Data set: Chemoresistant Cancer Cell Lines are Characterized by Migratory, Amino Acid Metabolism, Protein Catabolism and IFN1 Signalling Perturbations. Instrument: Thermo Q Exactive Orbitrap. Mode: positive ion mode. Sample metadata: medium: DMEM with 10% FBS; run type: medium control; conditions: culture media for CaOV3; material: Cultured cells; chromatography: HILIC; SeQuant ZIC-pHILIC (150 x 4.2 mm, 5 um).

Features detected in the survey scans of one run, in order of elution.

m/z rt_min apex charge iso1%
279.1590 12.15 6.7e5 - -
212.0787 12.16 1.7e6 - -
330.1771 12.16 1.3e6 - -
212.1758 12.16 7.7e5 - -
189.1235 12.18 3.7e6 - -
162.0502 12.18 2.4e6 - -
147.1127 12.18 1.4e6 - -
276.1957 12.18 1.3e6 - -
373.1381 12.18 7.9e5 - -
194.1174 12.19 2.6e6 - -
279.1008 12.19 7.9e5 - -
500.2967 12.19 7.6e5 - -
319.0608 12.19 7.6e5 - -
171.0959 12.21 1.6e6 - -
118.1050 12.21 1.1e6 - -
203.0529 12.21 1.1e6 - -
212.0679 12.21 1.1e6 - -
855.7361 12.21 8.9e5 - -
383.2179 12.21 6.8e5 - -
144.9604 12.22 1.8e6 - -
856.0384 12.22 1.2e6 - -
182.0926 12.24 9.3e5 - -
278.1236 12.24 8.4e5 - -
409.0580 12.25 1.9e6 - -
951.1530 12.25 1.6e6 - -
411.0556 12.25 9.5e5 - -
413.2881 12.25 9.1e5 - -
144.1020 12.28 1.0e6 - -
333.1718 12.28 7.2e5 - -
227.6772 12.30 1.1e6 - -
146.1653 12.31 9.4e5 - -
331.2533 12.33 9.7e5 - -
225.1320 12.33 9.1e5 - -
119.0786 12.33 7.5e5 - -
115.4412 12.36 2.5e6 - -
144.9669 12.36 1.2e6 - -
329.1548 12.36 1.1e6 - -
371.1216 12.38 7.9e5 - -
237.1480 12.39 3.1e6 - -
157.0974 12.39 2.1e6 - -
